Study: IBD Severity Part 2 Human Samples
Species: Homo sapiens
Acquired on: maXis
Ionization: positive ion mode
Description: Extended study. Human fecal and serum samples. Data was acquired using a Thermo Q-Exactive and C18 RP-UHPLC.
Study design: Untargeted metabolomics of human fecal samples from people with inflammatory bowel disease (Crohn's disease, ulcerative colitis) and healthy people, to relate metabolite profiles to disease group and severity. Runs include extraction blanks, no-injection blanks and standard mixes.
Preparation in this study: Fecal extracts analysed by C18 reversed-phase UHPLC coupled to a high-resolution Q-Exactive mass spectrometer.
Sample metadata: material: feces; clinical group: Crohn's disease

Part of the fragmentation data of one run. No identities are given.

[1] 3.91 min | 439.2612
133.0871,999; 89.0605,925; 177.1134,552; 144.0778,475; 166.0908,279; 221.1396,140; 188.1045,121; 178.1172,57; 124.0810,56; 134.0901,54; 175.0954,54; 90.0636,53; 131.0692,51; 210.1166,44; 102.0694,41

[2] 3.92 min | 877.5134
873.5440,999; 89.0614,622

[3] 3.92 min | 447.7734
133.0858,999; 89.0603,913; 166.0910,657; 177.1132,543; 144.0772,533; 425.2233,415; 240.1125,270; 221.1421,253; 134.0902,156; 425.7228,149; 446.2113,116; 218.0994,114; 188.1022,110; 262.1243,102; 347.1642,98; 277.0967,91; 196.0868,75

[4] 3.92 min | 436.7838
133.0865,999; 89.0607,926; 177.1133,637; 144.0780,409; 221.1379,238; 166.0906,237; 435.2214,215; 188.1035,70; 287.1491,62; 134.0909,60; 175.0983,57; 265.1688,56; 124.0827,55; 155.1013,48; 87.0460,46; 261.1324,43; 122.0648,40

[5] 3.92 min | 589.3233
586.3035,999; 586.8069,308; 587.3100,268; 89.0620,144; 133.0870,114; 450.2414,104; 586.2380,70; 393.2088,66; 177.1107,62; 464.1512,60; 587.8197,51; 375.2107,49; 419.2320,48; 578.8207,48; 587.1779,48; 560.5191,46; 587.2448,46; 503.6049,44

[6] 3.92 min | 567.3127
133.0873,999; 89.0615,946; 177.1129,507; 564.2897,440; 564.7884,359; 565.2993,321; 113.0592,221; 287.1570,210; 155.0717,183; 327.1967,159; 221.1426,148; 463.2520,145; 137.0589,143; 243.1236,129; 195.1259,125; 199.1021,114; 458.2126,114; 393.2135,111

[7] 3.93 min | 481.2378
450.2464,999; 458.2245,983; 458.7273,563; 450.7458,248; 436.2133,227; 459.2287,175; 251.0834,113; 277.0957,109; 436.7143,108; 414.2017,76; 189.0446,72; 451.2464,71; 447.2336,70; 348.1655,61; 392.1859,51; 303.1166,50

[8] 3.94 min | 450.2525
447.2361,999; 447.7383,567; 89.0605,353; 448.2371,222; 133.0875,213; 144.0775,144; 448.7314,119; 177.1130,94

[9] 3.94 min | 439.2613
133.0865,999; 89.0608,778; 177.1134,527; 144.0779,464; 166.0910,337; 221.1397,197; 188.1045,133; 90.0645,94; 122.0649,68; 134.0910,67; 155.0973,66; 199.0926,59; 178.1164,55; 124.0812,49; 265.1689,47; 435.2216,43; 87.0453,43; 303.1404,40

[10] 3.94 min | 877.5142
835.3286,999; 856.5119,929; 133.0894,778; 873.4619,778; 794.1390,709; 237.1318,697

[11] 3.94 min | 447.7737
133.0868,999; 89.0603,894; 177.1138,451; 144.0780,307; 87.0458,224; 124.0834,196; 102.0678,177; 166.0913,153; 188.1071,137; 218.1003,121; 86.0986,109; 425.2289,105; 178.1171,97; 134.0896,93; 233.0671,86; 168.0682,73; 251.0829,72; 427.2133,72

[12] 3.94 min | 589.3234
586.3018,999; 133.0861,980; 89.0610,591; 587.3034,542; 586.8026,456; 177.1169,354; 283.1747,268; 199.0993,259; 243.1233,236; 113.0593,209; 239.1482,188; 349.1826,178; 155.0723,169; 345.1469,139; 229.1529,119; 131.0704,117; 265.1696,117; 175.0967,112

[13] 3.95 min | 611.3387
608.3171,999; 608.8138,934; 133.0884,347; 609.3162,282; 89.0602,224; 177.1107,223; 609.8165,108; 481.2596,94; 609.2076,90; 287.1494,88; 303.0928,84; 590.2144,82; 230.1209,74; 199.0949,73; 261.1259,72; 600.8317,72; 415.2440,69; 445.2113,69

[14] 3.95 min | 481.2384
450.2440,999; 458.2255,941; 458.7279,420; 450.7442,409; 133.0865,233; 436.7133,197; 436.2198,175; 303.1179,153; 348.1603,150; 459.2345,125; 251.0791,92; 451.2502,79; 199.0948,78; 233.0722,78; 414.1971,75; 177.1155,71; 166.0932,70; 358.0866,70

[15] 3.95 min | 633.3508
630.3373,999; 133.0847,540; 180.1034,395; 630.8279,387; 631.3290,375; 196.1010,327; 317.1151,300; 177.1145,265; 498.2006,257; 631.3707,252; 622.0358,245; 145.1103,242; 619.2786,240; 482.1920,232; 375.1982,202; 157.0853,200; 283.1733,200; 155.0721,195

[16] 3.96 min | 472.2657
469.2486,999; 469.7497,669; 133.0877,331; 89.0609,305; 470.2495,292; 144.0785,228; 177.1134,179; 166.0911,132; 470.7545,111

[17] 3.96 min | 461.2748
133.0869,999; 89.0606,881; 177.1134,453; 144.0778,444; 166.0909,228; 221.1400,190; 188.1040,158; 134.0901,88; 178.1187,60; 122.0640,59; 210.1165,58; 87.0451,49; 283.1797,48

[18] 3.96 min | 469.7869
89.0609,999; 133.0867,986; 144.0796,825; 166.0902,561; 177.1143,524; 188.1031,522; 210.1172,327; 467.1979,278; 447.2349,276; 221.1397,253; 262.1273,170; 468.2074,143; 315.1574,140; 447.7404,139; 317.1232,129; 438.1735,127; 218.0980,117; 449.1957,101

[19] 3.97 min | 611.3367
608.3163,999; 608.8201,573; 133.0869,415; 609.3190,344; 177.1140,199; 89.0600,197; 305.1587,174; 454.1432,124; 283.1789,118; 349.1841,111; 217.1079,106; 87.0467,102; 306.1124,100; 480.2328,100; 155.0692,98; 151.0986,93; 375.2017,92; 597.1306,82

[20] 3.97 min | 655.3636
652.3458,999; 652.8407,621; 653.3448,441; 133.0883,204; 481.2778,170; 305.1549,155; 525.2919,145; 229.1599,143; 653.8488,135; 339.1259,133; 652.2487,129; 464.7064,127; 317.1170,125; 558.9159,125; 545.7937,123; 641.8275,121

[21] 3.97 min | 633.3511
630.3283,999; 630.8308,564; 196.0961,361; 631.3347,306; 317.1178,301; 133.0875,290; 89.0602,242; 482.1923,223; 498.1946,194; 180.1041,171; 631.8361,161; 437.2364,143; 283.1806,141; 619.2879,137; 287.1511,130; 261.1340,123; 327.1955,118; 199.0954,107

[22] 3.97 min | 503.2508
472.2578,999; 480.2375,870; 472.7574,430; 480.7412,283; 458.2209,185; 481.2455,143; 436.2141,138; 473.2576,114; 469.2476,109; 405.1943,83; 233.0717,76; 392.1859,74; 383.1187,64; 277.0970,63; 459.2340,53; 251.0831,51; 306.1494,51; 427.2059,49

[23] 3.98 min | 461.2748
133.0871,999; 89.0603,778; 177.1123,577; 144.0779,423; 221.1396,297; 166.0924,247; 188.1036,174; 459.2509,133; 155.0984,132; 265.1675,109; 178.1159,98; 134.0896,70; 90.0628,65; 458.2317,57; 145.0818,57; 437.0641,56; 210.1184,49; 233.0862,49

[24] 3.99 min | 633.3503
630.3300,999; 630.8328,639; 631.3283,245; 133.0871,155; 180.1034,154; 317.1127,137; 196.1014,135; 177.1130,112; 482.1943,97; 89.0592,89; 619.2792,86; 622.3416,80; 175.0954,75; 499.1900,72; 631.8383,66; 503.2487,60; 304.1008,60; 217.1069,53

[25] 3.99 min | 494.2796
491.2609,999; 491.7614,503; 133.0862,369; 89.0603,172; 492.2635,167; 177.1106,158; 144.0793,139; 166.0919,113

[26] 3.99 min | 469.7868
133.0873,999; 89.0605,635; 438.1673,634; 177.1125,273; 420.1567,205; 124.0808,197; 421.1567,170; 111.0737,149; 317.1123,136; 439.1688,132; 102.0687,124; 467.2014,115; 87.0449,104; 144.0805,104; 166.0898,100; 130.0703,97; 449.1893,95; 449.1180,78

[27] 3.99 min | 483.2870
133.0865,999; 89.0604,883; 177.1125,638; 144.0785,473; 166.0902,359; 188.1044,214; 221.1413,210; 134.0877,107; 210.1157,94; 102.0700,71; 265.1684,69; 124.0816,60; 375.1950,58; 178.1156,58; 222.1470,57; 131.0694,53; 90.0610,47; 175.0968,47

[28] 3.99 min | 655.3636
652.3438,999; 133.0870,650; 177.1141,593; 653.3400,401; 652.8467,310; 180.1037,224; 653.8526,221; 375.1998,192; 131.0721,180; 599.0640,155; 498.1331,148; 283.1872,144; 652.2510,141; 331.1938,128; 463.2469,128; 230.1584,121; 393.2114,118; 219.1180,114

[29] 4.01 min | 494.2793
491.2621,999; 491.7645,777; 133.0876,412; 492.2611,401; 144.0776,320; 89.0608,220; 166.0926,195; 492.7572,188; 177.1138,135

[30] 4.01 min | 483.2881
133.0870,999; 89.0608,835; 144.0772,519; 166.0916,331; 177.1133,260; 221.1406,133; 188.1041,131; 134.0906,98; 124.0834,72; 210.1151,68; 131.0709,63; 480.2716,59; 199.0952,57; 87.0464,55; 375.2024,53; 178.1185,52; 146.0944,51; 232.1286,44

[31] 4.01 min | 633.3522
630.3309,999; 133.0862,707; 630.8316,569; 177.1129,351; 317.1124,277; 195.1244,261; 89.0612,199; 287.1469,122; 155.0707,113; 239.1477,109; 175.0984,108; 338.1921,101; 375.1970,96; 318.1281,93; 631.3340,93; 111.0423,89; 221.1402,89; 419.2254,89

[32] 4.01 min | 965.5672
622.0106,999; 305.1873,949; 147.0803,737

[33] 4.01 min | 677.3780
674.3540,999; 674.8547,982; 133.0855,977; 89.0600,657; 675.3541,354; 622.0242,254; 455.2066,240; 375.2013,225; 215.1447,220; 177.1131,211; 217.1057,206; 674.2027,203; 155.0757,191; 410.1629,188; 265.1443,180; 513.7181,180; 331.1761,177; 416.2706,171

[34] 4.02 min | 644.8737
133.0865,999; 89.0605,878; 305.1592,557; 393.2102,516; 177.1128,363; 525.2886,335; 261.1341,322; 217.1079,259; 602.0200,255; 349.1838,242; 437.2374,237; 481.2604,235; 287.1515,215; 243.1258,202; 331.1741,174; 569.3160,157; 643.2802,155; 309.1644,146

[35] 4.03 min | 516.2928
513.2739,999; 513.7746,583; 144.0775,298; 514.2811,295; 133.0866,240; 166.0902,219; 89.0600,174; 177.1138,152; 188.1029,121

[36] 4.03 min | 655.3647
652.3447,999; 652.8497,552; 89.0611,471; 133.0875,318; 177.1123,289; 653.3456,272; 622.0300,152; 653.8476,146; 393.2081,109; 419.2214,108; 653.5601,86; 653.2689,85; 349.1870,76; 481.2600,73; 327.2083,71; 305.1671,70; 371.2321,63; 221.1365,62

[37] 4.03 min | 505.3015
144.0781,999; 133.0873,922; 89.0608,771; 177.1128,704; 166.0907,573; 188.1029,495; 210.1227,161; 435.2191,149; 221.1364,128; 283.1711,98; 178.1158,96; 479.2521,85; 124.0845,83; 265.1691,77; 134.0892,76; 179.1208,68; 155.0985,67; 188.0652,67

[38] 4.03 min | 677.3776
674.3544,999; 674.8566,674; 133.0861,409; 675.3546,390; 89.0607,273; 675.8594,186; 393.2140,145; 419.2225,125; 675.2966,120; 666.3699,118; 674.2936,117; 516.1677,110; 666.8715,105; 349.1755,104; 113.0640,97; 287.1550,87; 481.2601,87; 567.2831,81

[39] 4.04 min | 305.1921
180.1026,999; 121.0886,298; 162.0917,263; 108.0812,259; 124.0758,250; 138.0927,228; 245.1676,179; 120.0798,163; 95.0861,127; 181.1067,119; 167.0966,102; 110.0968,79; 217.1734,79; 107.0707,72; 166.0857,71; 106.0656,62; 200.1458,55; 246.1659,50

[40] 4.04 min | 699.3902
644.0051,999; 696.8729,502; 133.0863,357; 697.3542,319; 89.0607,291; 131.0713,271; 696.3693,254; 177.1132,228; 331.1769,200; 303.1719,189; 688.3895,168; 221.1385,144; 449.2270,142; 123.0433,140; 697.2708,138; 507.2916,133; 419.2262,127; 437.2257,123

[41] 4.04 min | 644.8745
133.0867,999; 89.0606,458; 481.2585,450; 485.1371,397; 437.2316,266; 349.1876,253; 622.0251,247; 155.0719,245; 177.1125,226; 642.2421,224; 393.2131,209; 438.1648,203; 287.1526,192; 305.1834,175; 644.8701,169; 309.1653,165; 443.2916,163; 591.2975,148

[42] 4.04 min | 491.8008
89.0601,999; 133.0885,676; 177.1128,360; 102.0676,350; 124.0803,323; 489.2672,314; 155.0986,285; 73.0296,237; 134.0900,234; 131.0710,232; 199.1217,184; 111.0743,166; 488.9241,151; 441.4704,144; 334.1377,140; 90.0643,136; 447.1278,132; 396.0426,130

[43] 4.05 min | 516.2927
513.2712,999; 133.0869,993; 513.7750,633; 177.1149,619; 514.2708,576; 89.0601,564; 166.0893,270; 188.1040,257; 486.2709,245; 144.0749,183; 514.7706,174; 391.2020,156; 155.1042,151; 317.1198,151; 180.1028,142

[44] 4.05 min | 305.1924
180.1028,999; 108.0809,415; 124.0769,377; 138.0915,271; 245.1687,211; 121.0891,200; 95.0858,185; 120.0830,185; 181.1065,126; 166.0884,106; 162.0934,87; 172.1103,73; 122.0984,65; 96.0871,58; 185.1231,52; 125.0792,45; 230.1428,45; 156.0823,43

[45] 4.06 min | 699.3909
696.3689,999; 696.8692,853; 133.0873,576; 644.0121,567; 697.3723,288; 697.8690,250; 689.8979,239; 177.1169,205; 349.1820,203; 89.0606,165; 283.1776,165; 653.3123,157; 350.1955,144; 593.3153,138; 178.1115,136; 652.2239,136; 697.2419,135; 371.2277,133

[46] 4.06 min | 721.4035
718.8809,999; 718.3780,912; 133.0874,659; 718.2729,572; 719.8747,572; 304.1701,443; 89.0613,432; 73.0295,405; 239.1455,394; 719.3804,351; 516.7956,345; 647.8747,345

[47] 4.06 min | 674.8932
133.0868,999; 177.1129,921; 89.0612,884; 283.1778,588; 155.0712,552; 305.1573,324; 672.2852,296; 157.0877,279; 327.2036,279; 331.1726,256; 305.1871,234; 672.3207,234; 666.8762,217; 673.1993,211; 437.2377,208; 666.3815,208; 199.0978,205; 111.0441,200

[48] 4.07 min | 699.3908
696.3658,999; 696.8712,862; 644.0094,530; 697.3610,428; 133.0858,425; 349.1864,198; 697.8764,124; 688.3737,111; 481.2631,99; 89.0595,95; 134.0882,87; 353.7037,77; 371.2313,76; 507.2712,76; 569.3227,76; 421.0891,75; 622.0268,74; 697.2448,71

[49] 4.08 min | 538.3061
535.2847,999; 536.2889,991; 535.7911,942; 133.0852,559; 144.0774,559; 177.1143,554; 489.8807,395; 166.0926,357; 514.7764,346; 232.1301,338; 535.5659,266; 221.1390,262; 535.7375,258; 536.7272,258; 536.7776,255; 443.1829,236; 501.0922,236; 523.2657,224

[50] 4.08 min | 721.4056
719.3809,999; 89.0609,938; 718.3792,712; 133.0881,650; 718.8766,637; 177.1115,353; 305.1598,300; 331.1764,247; 221.1365,238; 546.9965,226; 239.1461,223; 708.2689,213; 719.3085,207; 243.1226,204; 261.1328,195; 437.2445,192; 446.1114,192; 375.1559,186

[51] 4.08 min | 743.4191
740.8901,999; 133.0864,711; 740.3896,661; 177.1121,646; 741.3898,646; 622.0225,432; 537.1198,363; 623.0282,358; 237.0939,338; 685.6085,338; 617.1620,323; 300.9126,318; 659.1635,313; 740.2990,303; 563.2084,293; 738.1656,288; 606.5726,283; 740.1501,283

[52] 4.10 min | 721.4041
718.3820,999; 718.8833,662; 133.0864,386; 719.3828,378; 719.8930,373; 89.0615,274; 177.1133,267; 221.1408,198; 239.1525,165; 655.3431,119; 622.0301,118; 711.3926,109; 287.1447,105; 639.2161,104; 710.4182,97; 570.1932,94; 305.1578,90; 331.1745,89

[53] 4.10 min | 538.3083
177.1141,999; 89.0603,743; 133.0866,727; 536.2838,390; 180.1064,337; 523.2586,319; 124.0837,312; 80.0549,297; 166.0894,291; 535.7921,288; 524.2672,269; 188.0492,232; 229.1552,229; 447.0185,229; 535.2980,226; 486.8959,223; 102.0697,210; 517.9498,210

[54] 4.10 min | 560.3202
557.2954,999; 177.1150,984; 133.0887,852; 557.8040,815; 188.1032,712; 317.1139,705; 558.3013,536; 437.1884,477; 422.1628,440; 537.2578,440; 551.5840,440; 419.1958,433; 245.1031,426; 413.7290,426; 347.1336,419

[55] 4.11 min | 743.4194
740.8938,999; 740.3995,573; 741.3953,415; 133.0863,290; 177.1138,253; 283.1810,162; 740.3182,162; 603.0911,160; 89.0618,151; 303.1698,148; 481.2605,146; 574.1351,146; 243.1288,144; 349.1868,139; 397.0753,139

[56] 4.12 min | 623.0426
180.1030,999; 540.0062,401; 477.9901,149; 558.0184,131; 181.1062,101; 475.9964,84; 455.9890,68; 393.9738,68; 541.0109,54; 415.9733,46; 413.9780,42

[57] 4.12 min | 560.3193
133.0871,999; 180.1083,887; 558.2778,678; 557.1914,664; 558.2147,649; 438.1685,559; 532.1962,537; 455.1672,515; 440.1287,507; 291.1266,500; 557.3059,492; 558.0963,485; 277.2499,447; 428.0397,433

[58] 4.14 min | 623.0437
180.1030,999; 540.0060,573; 477.9888,210; 558.0168,188; 181.1063,105; 455.9889,100; 475.9953,98; 393.9699,93; 415.9734,80; 541.0079,71; 413.9766,59; 331.9541,55

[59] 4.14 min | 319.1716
148.0770,999; 166.0868,773; 134.0610,462; 194.0840,426; 176.0708,217; 107.0734,192; 106.0662,176; 108.0824,154; 120.0811,106; 135.0707,99; 138.0915,85; 124.0770,79; 149.0784,77; 93.0702,73; 231.1534,70; 167.0900,62; 121.0895,55; 197.0130,54

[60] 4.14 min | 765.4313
762.4036,999; 762.9121,917; 644.0143,626; 622.0259,454; 763.2481,454; 133.0875,432; 304.1745,410; 621.6152,410; 419.2338,400; 505.6940,389; 177.1105,383; 762.2793,367; 754.9398,362; 678.6860,345; 721.9616,335; 763.4193,335; 754.4351,319; 565.7231,313

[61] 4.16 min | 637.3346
344.1730,999; 343.1660,484; 345.1776,290; 469.2560,228; 512.2416,175; 180.1039,80; 303.1711,59; 470.2584,57

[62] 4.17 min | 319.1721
148.0768,999; 166.0875,503; 194.0826,244; 134.0601,213; 106.0660,141; 135.0662,127; 176.0691,121; 167.0873,86; 149.0830,67; 132.0807,66; 124.0790,56; 126.0901,56; 120.0819,55; 196.0961,55; 149.0621,54; 79.0548,54; 93.0664,50; 283.1439,46

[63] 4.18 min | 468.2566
344.1744,999; 345.1776,278; 343.1660,179; 432.1201,66; 156.0775,62; 285.1637,61; 450.1321,58; 271.1453,55; 110.0738,53; 346.1802,45

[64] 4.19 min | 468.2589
344.1742,999; 345.1780,293; 343.1676,196; 271.1434,83; 285.1588,77; 450.1281,73; 156.0783,70; 110.0714,59; 432.1162,58

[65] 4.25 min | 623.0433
540.0062,999; 477.9897,376; 558.0166,306; 180.1039,259; 475.9936,163; 393.9720,141; 455.9906,141; 415.9726,124; 413.9774,110; 541.0085,108; 303.1704,103; 331.9545,82; 317.1165,76; 289.9437,62; 478.9867,61; 304.1736,60; 299.1046,57; 351.9601,46

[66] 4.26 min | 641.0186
602.0226,999; 639.3024,510; 597.0351,415; 599.2794,410; 638.3027,394; 130.0745,337; 303.1716,326; 594.1409,305

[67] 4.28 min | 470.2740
345.1817,999; 346.1853,186; 344.1750,83; 166.0874,74; 285.1596,74; 180.1030,70; 126.0918,56; 347.1854,41

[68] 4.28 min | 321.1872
150.0919,999; 108.0814,721; 136.0761,687; 168.1022,285; 148.0771,284; 178.0872,188; 126.0916,166; 196.0989,138; 106.0680,110; 109.0855,96; 261.1570,91; 194.0832,88; 135.0645,78; 137.0807,74; 134.0629,69; 166.0834,65; 233.1668,65; 185.0492,63

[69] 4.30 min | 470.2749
345.1821,999; 346.1856,234; 126.0923,84; 272.1537,82; 344.1734,70; 83.0870,67; 347.1924,58; 180.1026,54; 285.1624,53; 166.0871,49

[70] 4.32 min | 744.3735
303.1716,999; 180.1031,717; 304.1734,171; 317.1144,156; 442.1970,104; 181.1061,76

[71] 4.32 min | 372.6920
180.1021,999; 317.1149,759; 299.1029,369; 138.0913,167; 318.1163,130; 124.0772,122; 181.1093,88; 303.1787,80; 300.1050,65

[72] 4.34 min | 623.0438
540.0062,999; 180.1031,925; 477.9899,366; 558.0175,341; 475.9940,224; 393.9716,157; 455.9864,134; 541.0071,120; 181.1060,114; 413.9796,108; 415.9740,107; 457.9822,66; 331.9576,54; 351.9599,54; 289.9453,51

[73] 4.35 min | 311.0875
156.0777,999; 108.0449,599; 92.0501,331; 156.0124,247; 154.0625,172; 173.0590,130; 141.0551,109; 230.0811,75; 218.0256,71; 155.0701,67; 245.1044,66; 127.0508,62; 157.0813,55; 109.0491,51; 93.0557,50

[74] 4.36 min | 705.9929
644.0135,999; 645.0189,201; 705.9966,141; 317.1258,91; 622.0316,80; 355.0518,71; 303.1755,62; 614.1276,61
